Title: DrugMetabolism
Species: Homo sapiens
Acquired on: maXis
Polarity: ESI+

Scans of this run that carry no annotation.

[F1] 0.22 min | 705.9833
214.913,14; 300.910,9; 344.875,7; 474.835,6; 482.816,8; 602.014,11; 606.829,10; 644.010,100; 645.002,30; 705.981,26

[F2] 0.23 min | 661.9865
98.921,27; 112.897,28; 191.040,62; 216.920,48; 218.917,25; 226.952,29; 232.895,37; 403.003,34; 406.773,32; 659.985,100

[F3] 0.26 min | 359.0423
177.026,1; 199.988,4; 255.031,4; 256.033,1; 257.047,2; 269.048,16; 287.061,2; 301.036,7; 315.057,2; 359.043,100

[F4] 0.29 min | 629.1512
315.079,13; 316.082,3; 337.061,100; 338.064,10; 629.157,7

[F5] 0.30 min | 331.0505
97.994,11; 164.928,7; 207.043,21; 225.051,14; 243.061,12; 271.016,11; 287.052,33; 288.057,9; 305.064,36; 331.050,100

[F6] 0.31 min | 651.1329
203.050,5; 315.078,100; 316.082,6; 317.082,3; 359.040,67; 360.043,9; 381.023,5; 403.009,5; 438.985,3; 651.134,25

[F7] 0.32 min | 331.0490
198.006,6; 203.055,7; 225.051,14; 243.061,6; 261.073,10; 269.041,10; 287.053,26; 296.930,6; 305.059,10; 331.052,100

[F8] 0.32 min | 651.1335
269.047,5; 315.079,100; 316.080,6; 337.056,5; 359.041,68; 360.046,8; 381.028,4; 403.007,5; 472.984,3; 651.133,32

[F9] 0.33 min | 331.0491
82.945,9; 96.915,9; 150.977,11; 199.072,13; 243.060,14; 261.073,19; 269.044,11; 287.055,57; 305.063,48; 331.052,100

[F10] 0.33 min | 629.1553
204.021,8; 279.059,2; 315.076,15; 336.990,3; 337.060,100; 338.064,14; 339.061,3; 353.029,2; 629.152,9

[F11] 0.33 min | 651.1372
203.050,6; 269.046,6; 315.078,100; 316.081,10; 317.059,4; 353.027,5; 354.042,4; 359.041,60; 360.047,7; 651.137,38

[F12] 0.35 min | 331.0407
133.030,48; 160.027,39; 162.049,81; 182.072,65; 195.042,38; 200.027,44; 251.032,44; 261.079,46; 287.051,100; 305.065,89

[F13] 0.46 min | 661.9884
176.063,11; 204.059,10; 359.043,12; 369.995,12; 388.008,11; 450.948,11; 478.985,16; 565.177,11; 622.029,33; 659.983,100

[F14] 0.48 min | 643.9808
315.078,18; 353.032,100; 354.035,24; 384.011,20; 408.713,17; 489.125,15; 492.435,16; 518.911,20; 562.510,18; 624.008,21

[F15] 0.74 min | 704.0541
84.081,5; 267.033,5; 294.105,5; 502.032,4; 542.799,3; 588.733,4; 590.968,4; 644.012,100; 645.021,28; 646.023,6

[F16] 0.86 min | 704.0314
345.948,2; 466.781,2; 478.785,3; 643.947,13; 644.013,100; 645.013,18; 646.013,2

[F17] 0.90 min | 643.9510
203.049,35; 340.879,26; 425.910,30; 445.983,29; 586.955,22; 641.006,37; 643.953,100

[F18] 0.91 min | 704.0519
428.864,4; 467.877,5; 548.883,4; 550.850,5; 643.648,5; 644.013,100; 645.003,21; 645.277,4; 646.033,7; 685.019,6

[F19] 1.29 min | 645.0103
157.192,19; 296.985,17; 423.490,16; 424.858,20; 439.882,16; 480.737,13; 518.910,19; 567.986,14; 575.858,17; 645.014,100

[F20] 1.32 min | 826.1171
188.074,17; 189.071,8; 190.080,9; 205.100,25; 206.096,7; 249.056,7; 311.016,11; 621.805,7; 622.028,100; 623.044,11

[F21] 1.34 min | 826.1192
188.070,12; 203.051,4; 205.095,45; 370.017,4; 540.010,11; 622.031,100; 622.977,5; 623.038,17; 644.006,7; 647.088,5

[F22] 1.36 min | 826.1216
188.069,21; 203.053,6; 205.097,31; 207.111,5; 249.062,6; 477.986,5; 621.962,6; 622.033,100; 623.025,25; 703.996,5

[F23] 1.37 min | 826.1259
185.975,4; 188.067,12; 205.098,42; 206.098,13; 249.058,10; 540.022,5; 541.000,4; 622.028,100; 623.031,16; 624.038,7

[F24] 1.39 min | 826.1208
188.068,22; 205.095,74; 206.102,8; 333.005,5; 455.979,6; 622.026,100; 623.028,15; 623.208,5; 624.041,10; 768.302,5

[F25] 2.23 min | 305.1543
135.002,100; 164.916,66

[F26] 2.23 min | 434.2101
199.105,9; 258.184,34; 259.195,14; 282.873,10; 292.920,6; 389.081,12; 409.479,11; 416.201,6; 434.216,100

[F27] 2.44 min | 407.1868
125.036,8; 173.126,11; 175.124,13; 288.203,17; 322.923,9; 343.042,11; 349.185,8; 359.253,9; 384.870,11; 407.190,100

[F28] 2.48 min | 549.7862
175.119,12; 183.092,10; 288.129,14; 322.140,10; 324.133,10; 346.996,10; 444.445,10; 472.746,11; 495.105,13; 549.791,100

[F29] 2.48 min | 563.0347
270.970,6; 293.013,100; 294.016,6; 295.004,22; 306.916,5; 311.021,7; 326.984,6; 458.978,10; 502.481,9; 548.770,7

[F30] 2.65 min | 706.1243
84.078,7; 173.124,6; 250.043,7; 266.149,7; 555.844,6; 567.991,6; 603.077,6; 644.008,100; 645.018,23; 703.904,6

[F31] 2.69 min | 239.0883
99.080,4; 135.011,4; 157.987,7; 179.065,12; 188.916,4; 199.009,7; 210.014,6; 221.121,6; 239.086,100

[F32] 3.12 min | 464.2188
158.079,12; 203.064,21; 232.978,9; 289.162,10; 297.121,29; 316.174,11; 408.919,10; 436.697,10; 462.146,10; 464.215,100

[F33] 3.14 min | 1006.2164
80.948,6; 386.210,14; 548.794,7; 643.948,8; 644.009,100; 645.019,18; 687.890,8; 766.929,7; 810.437,6; 987.789,7

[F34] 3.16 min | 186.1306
79.021,15; 93.031,10; 117.047,7; 127.100,9; 144.992,14; 145.101,30; 163.113,100; 164.118,7; 181.040,7; 181.126,14

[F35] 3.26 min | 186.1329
79.019,12; 127.093,52; 128.090,15; 144.988,10; 145.102,50; 146.099,19; 146.953,14; 163.114,100; 164.123,24; 181.126,13

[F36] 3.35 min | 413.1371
125.022,11; 142.938,100; 228.888,17; 254.802,11; 287.298,11; 313.199,12; 321.086,11; 321.252,11; 411.322,13; 413.135,21

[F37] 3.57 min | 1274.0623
163.092,79; 1086.477,93; 1140.579,88; 1153.752,86; 1209.995,89; 1213.216,100; 1214.894,98; 1254.152,79; 1268.429,81; 1271.462,84

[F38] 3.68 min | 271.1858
182.104,25; 216.066,13; 230.255,13; 241.227,8; 255.137,17; 256.265,40; 269.070,8; 271.184,100

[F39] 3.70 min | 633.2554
205.089,9; 299.095,8; 299.139,49; 300.140,23; 326.154,7; 351.138,8; 427.143,13; 429.161,14; 430.174,8; 633.257,100

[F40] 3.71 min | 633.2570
281.121,11; 285.122,13; 286.131,10; 289.113,11; 299.141,74; 317.112,21; 327.139,16; 411.153,17; 427.143,26; 633.255,100

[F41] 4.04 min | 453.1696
149.015,6; 196.972,8; 199.152,4; 244.935,7; 249.184,7; 340.797,9; 356.821,5; 360.892,6; 384.904,8; 453.168,100

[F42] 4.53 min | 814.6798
184.071,100; 185.077,23; 226.964,14; 269.047,10; 276.923,9; 610.042,9; 656.828,9; 725.816,9; 755.989,10; 769.000,9

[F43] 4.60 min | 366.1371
80.948,36; 194.913,33; 199.148,30; 220.992,36; 250.119,29; 299.896,39; 307.166,27; 309.171,26; 329.237,25; 366.135,100

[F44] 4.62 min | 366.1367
216.196,76; 246.857,63; 257.940,57; 276.085,52; 278.915,48; 319.224,89; 324.187,50; 340.409,100; 347.324,54; 364.185,52

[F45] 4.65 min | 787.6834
158.992,8; 184.071,100; 317.970,11; 408.901,8; 475.743,9; 484.892,9; 648.918,7; 696.976,8; 708.037,11; 716.370,12

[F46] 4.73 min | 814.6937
181.075,6; 184.042,5; 184.072,100; 185.072,8; 337.246,6; 371.220,7; 405.201,5; 421.210,6; 546.993,5; 704.234,5

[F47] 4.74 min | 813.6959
80.948,6; 184.071,100; 192.062,4; 200.896,5; 216.051,4; 432.967,5; 479.033,5; 676.922,4; 775.281,5; 813.689,15

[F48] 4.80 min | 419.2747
189.125,9; 217.055,13; 306.904,16; 377.201,10; 380.806,9; 383.908,13; 403.312,9; 412.992,10; 415.190,10; 419.274,100

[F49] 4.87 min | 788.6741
184.073,100; 288.983,7; 317.806,5; 372.953,5; 441.260,6; 489.366,6; 591.398,5; 651.136,5; 710.984,5; 788.667,17

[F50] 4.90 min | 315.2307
80.949,7; 123.120,12; 149.059,7; 188.113,10; 263.719,7; 296.179,10; 299.142,6; 299.256,8; 312.370,5; 315.227,100

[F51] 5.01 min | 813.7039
93.072,3; 168.107,3; 184.071,100; 185.077,7; 208.883,3; 543.237,3; 575.361,3; 612.598,3; 709.036,3; 753.185,3

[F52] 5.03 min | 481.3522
81.036,6; 263.240,13; 277.228,8; 339.245,9; 340.255,12; 415.370,8; 465.358,10; 467.359,6; 479.377,10; 481.349,100

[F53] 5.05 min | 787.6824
123.938,4; 184.072,100; 185.074,4; 249.181,5; 321.265,4; 416.845,3; 452.279,3; 527.149,3; 579.047,4; 745.652,4

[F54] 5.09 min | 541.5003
197.014,6; 211.199,10; 241.199,6; 243.193,5; 246.190,6; 265.279,6; 384.197,6; 498.306,5; 505.275,7; 541.500,100

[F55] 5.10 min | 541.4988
118.956,11; 265.215,10; 295.279,15; 305.198,10; 345.228,10; 422.334,10; 507.303,10; 521.431,10; 539.382,10; 541.502,100

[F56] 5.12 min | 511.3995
111.080,14; 227.122,19; 339.243,20; 380.238,14; 397.313,14; 477.372,11; 492.369,11; 493.382,20; 508.374,11; 509.383,100

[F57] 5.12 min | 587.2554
158.954,64; 249.192,57; 262.874,51; 297.100,52; 299.144,100; 301.127,72; 302.925,48; 543.307,66; 558.008,51; 568.353,51

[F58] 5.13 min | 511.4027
95.089,21; 227.121,24; 279.233,17; 339.256,26; 349.311,19; 473.381,19; 475.386,22; 493.385,37; 494.398,18; 509.384,100

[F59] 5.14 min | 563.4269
263.120,15; 281.294,23; 310.311,14; 353.161,15; 477.258,15; 560.396,27; 560.861,14; 561.295,15; 561.417,56; 563.433,100

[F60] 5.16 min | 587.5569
167.144,44; 234.906,42; 342.137,41; 347.169,42; 531.312,44; 551.332,47; 555.387,42; 566.389,44; 567.430,71; 585.421,100

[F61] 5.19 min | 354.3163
85.045,21; 99.061,28; 147.082,27; 147.115,12; 295.275,25; 313.294,50; 331.302,100; 332.305,34; 333.318,14; 354.315,36

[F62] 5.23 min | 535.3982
111.116,12; 173.125,11; 339.256,26; 345.983,13; 357.277,17; 370.995,11; 379.317,19; 389.268,16; 533.375,29; 535.401,100

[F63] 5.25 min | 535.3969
219.136,20; 339.245,43; 390.342,17; 401.338,19; 519.407,29; 521.422,13; 532.280,30; 533.336,15; 533.380,20; 535.402,100

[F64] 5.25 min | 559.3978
135.112,12; 151.074,10; 221.020,13; 337.241,14; 339.252,22; 345.236,17; 361.236,10; 483.288,11; 557.390,28; 559.406,100

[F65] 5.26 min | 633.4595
119.016,7; 213.053,7; 309.200,9; 428.169,7; 533.816,7; 575.335,7; 617.508,7; 631.455,21; 631.525,7; 633.460,100

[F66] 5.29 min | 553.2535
147.077,10; 179.150,12; 239.163,16; 419.172,15; 431.965,9; 513.257,9; 550.634,30; 551.382,16; 551.627,16; 553.258,100

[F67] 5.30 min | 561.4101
225.186,14; 243.198,9; 281.291,15; 282.280,15; 299.253,18; 299.307,11; 309.322,11; 310.312,16; 559.394,47; 561.417,100

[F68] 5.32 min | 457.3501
242.857,7; 275.279,6; 281.240,6; 308.888,5; 396.313,6; 402.342,10; 413.351,7; 437.241,6; 437.355,6; 457.348,100

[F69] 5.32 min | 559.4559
207.170,28; 225.185,73; 227.141,23; 243.193,30; 263.233,30; 299.249,23; 339.252,69; 361.225,34; 545.418,23; 557.380,100

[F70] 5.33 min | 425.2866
121.103,3; 217.195,4; 252.856,3; 263.240,3; 295.264,3; 322.323,4; 377.340,3; 387.331,4; 405.341,5; 425.288,100

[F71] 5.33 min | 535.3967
95.083,8; 245.223,9; 255.165,8; 283.188,22; 339.247,60; 340.250,10; 359.282,8; 500.342,8; 533.381,33; 535.394,100

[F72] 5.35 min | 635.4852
137.132,7; 164.922,7; 547.328,9; 562.361,10; 586.345,8; 589.352,8; 632.477,13; 633.402,8; 633.463,43; 635.484,100

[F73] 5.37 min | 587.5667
197.116,42; 259.207,43; 269.211,34; 307.151,32; 414.309,36; 419.759,34; 549.320,34; 557.400,37; 584.399,36; 585.401,100

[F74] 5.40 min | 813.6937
124.996,2; 184.072,100; 185.075,5; 813.688,27

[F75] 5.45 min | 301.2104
83.090,2; 109.100,2; 124.119,3; 145.122,2; 151.142,2; 198.991,2; 257.244,2; 258.253,12; 276.263,4; 301.210,100

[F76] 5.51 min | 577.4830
91.056,15; 147.115,33; 165.126,52; 183.137,14; 541.468,14; 542.452,15; 557.459,29; 559.478,22; 560.497,16; 577.489,100

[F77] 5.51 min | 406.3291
89.058,11; 127.067,6; 127.112,5; 181.158,6; 184.073,9; 262.246,9; 293.134,6; 360.320,25; 404.348,6; 406.330,100

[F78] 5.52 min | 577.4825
165.124,12; 245.225,28; 279.228,20; 291.189,9; 541.450,9; 557.453,14; 561.499,10; 575.395,12; 575.479,10; 577.488,100

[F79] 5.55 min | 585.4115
287.161,21; 299.140,19; 305.170,32; 306.171,10; 332.992,8; 360.914,9; 361.228,58; 362.236,21; 583.545,12; 585.407,100

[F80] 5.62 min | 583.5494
123.115,24; 148.118,22; 161.156,25; 184.888,26; 237.108,22; 299.139,66; 361.232,92; 567.404,28; 577.897,27; 583.543,100

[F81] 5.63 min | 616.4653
281.232,16; 281.247,24; 339.247,16; 473.327,17; 477.989,22; 540.007,40; 558.014,27; 613.442,31; 614.461,21; 616.462,100

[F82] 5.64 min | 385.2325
143.999,11; 151.074,28; 163.957,10; 172.125,10; 320.794,14; 339.349,17; 357.184,11; 364.282,12; 383.313,27; 385.228,100

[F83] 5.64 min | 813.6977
184.072,100; 185.076,5; 813.687,14

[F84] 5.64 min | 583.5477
123.040,44; 193.109,45; 281.233,49; 285.138,48; 299.142,100; 300.143,48; 361.230,48; 381.308,42; 523.280,43; 583.550,60

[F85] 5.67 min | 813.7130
184.072,100; 185.074,6

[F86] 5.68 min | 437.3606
80.945,7; 97.103,10; 189.001,7; 259.124,9; 347.290,12; 350.838,8; 375.190,8; 379.760,8; 399.284,10; 437.358,100

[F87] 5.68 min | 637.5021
225.046,7; 495.347,7; 572.351,12; 591.406,8; 601.354,8; 622.507,7; 634.471,15; 635.424,15; 635.475,32; 637.497,100

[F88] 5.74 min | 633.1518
264.242,6; 337.170,5; 356.077,6; 357.069,5; 371.101,7; 373.105,6; 431.083,6; 446.137,5; 448.125,10; 633.151,100

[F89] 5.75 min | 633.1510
223.066,3; 224.064,3; 357.070,7; 358.059,4; 371.110,4; 372.098,4; 373.100,7; 447.120,4; 561.343,2; 633.151,100

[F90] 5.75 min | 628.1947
223.065,59; 224.065,21; 281.051,22; 297.082,21; 299.065,17; 300.066,19; 355.070,77; 371.101,100; 373.101,22; 445.108,20

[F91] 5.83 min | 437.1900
107.085,7; 167.180,6; 177.125,5; 199.120,6; 199.987,6; 284.821,7; 335.181,6; 389.292,6; 435.358,10; 437.194,100

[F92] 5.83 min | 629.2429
151.044,10; 222.155,10; 299.246,11; 331.104,63; 332.100,27; 334.207,10; 343.112,26; 455.269,10; 626.463,10; 629.242,100

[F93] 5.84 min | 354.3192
77.004,12; 111.120,16; 113.076,30; 236.892,16; 295.279,13; 313.297,37; 314.303,15; 331.299,100; 332.303,33; 354.321,53

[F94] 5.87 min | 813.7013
124.999,2; 184.072,100; 185.079,5; 641.469,2; 813.690,29

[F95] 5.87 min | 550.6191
180.981,4; 181.045,4; 194.109,4; 212.011,5; 279.224,5; 309.137,4; 316.723,4; 533.474,5; 547.473,6; 550.626,100

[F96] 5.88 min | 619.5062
337.238,20; 339.251,56; 340.253,9; 393.968,15; 455.992,14; 475.989,13; 477.987,17; 540.009,44; 558.020,11; 617.471,100

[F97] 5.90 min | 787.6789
184.071,100; 185.072,9; 186.077,3; 416.798,4; 499.988,3; 617.389,3; 617.478,6; 618.478,4; 619.492,22; 620.483,11

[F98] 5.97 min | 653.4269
203.035,14; 255.059,14; 281.246,17; 371.176,19; 374.187,29; 375.187,15; 389.189,20; 391.199,100; 392.202,26; 393.197,65

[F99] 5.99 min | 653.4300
263.243,19; 281.255,15; 299.241,13; 373.179,31; 375.185,21; 389.182,15; 391.200,100; 392.199,26; 393.193,41; 523.448,11

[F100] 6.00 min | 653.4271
184.886,17; 217.052,15; 373.189,57; 389.174,17; 391.199,100; 392.208,30; 393.193,58; 394.201,28; 651.407,16; 653.429,92

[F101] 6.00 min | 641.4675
225.187,20; 270.021,16; 325.206,17; 343.221,21; 361.231,100; 362.237,82; 363.236,14; 445.157,14; 603.202,16; 638.407,24

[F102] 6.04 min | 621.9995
269.936,5; 289.939,6; 331.962,5; 339.249,32; 475.992,10; 477.985,9; 540.006,37; 558.018,11; 619.492,100; 620.498,39

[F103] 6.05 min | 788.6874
162.994,4; 184.072,100; 185.075,8; 264.857,5; 353.272,3; 509.348,3; 619.492,23; 620.481,3; 639.681,4; 786.593,3

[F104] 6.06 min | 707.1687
225.066,3; 281.052,4; 299.074,3; 355.076,2; 357.059,3; 371.098,3; 374.104,2; 433.087,2; 644.936,2; 707.169,100

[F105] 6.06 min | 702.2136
223.063,48; 281.053,54; 285.999,32; 299.056,42; 355.069,72; 356.063,33; 371.098,100; 372.095,30; 429.091,32; 445.119,60

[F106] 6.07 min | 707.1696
223.063,2; 299.061,2; 327.258,2; 341.010,2; 356.069,3; 357.066,1; 371.096,3; 373.098,3; 447.107,3; 707.168,100

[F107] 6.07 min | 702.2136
207.028,24; 223.061,57; 299.060,33; 355.068,100; 356.068,49; 371.105,83; 372.097,46; 429.087,58; 431.086,22; 445.116,54

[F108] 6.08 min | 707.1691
303.834,3; 343.011,3; 355.070,5; 356.072,4; 371.106,4; 374.100,4; 429.080,4; 445.112,4; 446.118,3; 707.169,100

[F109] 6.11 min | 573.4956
80.950,17; 196.090,9; 218.940,9; 238.832,9; 395.979,13; 413.193,9; 432.920,10; 533.996,9; 571.464,11; 573.495,100

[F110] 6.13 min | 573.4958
83.084,7; 147.117,7; 294.217,8; 420.722,7; 485.241,6; 513.997,7; 541.468,9; 542.478,7; 571.554,7; 573.496,100

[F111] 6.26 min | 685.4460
117.957,9; 190.907,11; 215.142,9; 224.866,10; 229.920,9; 374.120,10; 392.216,9; 442.998,12; 616.971,11; 685.440,100

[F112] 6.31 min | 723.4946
491.799,6; 551.002,7; 551.319,11; 552.340,7; 607.388,22; 608.413,8; 663.461,20; 664.460,18; 685.435,100; 686.444,38

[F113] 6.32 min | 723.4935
439.199,5; 495.259,5; 551.324,13; 607.388,8; 608.407,5; 663.456,20; 664.463,11; 685.435,100; 686.435,36; 687.435,8

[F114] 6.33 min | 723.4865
495.268,8; 496.265,4; 551.325,6; 607.380,5; 608.391,9; 663.453,21; 664.458,12; 685.440,100; 686.445,35; 687.445,9

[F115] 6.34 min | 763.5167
101.070,100; 188.906,10; 220.871,10; 288.878,10; 323.066,9; 400.796,10; 425.218,10; 447.821,11; 732.561,10; 761.532,10

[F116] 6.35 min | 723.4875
383.133,4; 495.264,5; 496.264,5; 551.327,6; 607.390,12; 663.452,15; 664.450,8; 685.436,100; 686.440,29; 687.447,6

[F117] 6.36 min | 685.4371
685.330,1; 685.437,100

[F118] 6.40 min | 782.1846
124.085,21; 132.985,12; 140.904,11; 169.054,10; 184.072,43; 342.023,12; 373.096,12; 469.308,10; 778.236,14; 782.189,100
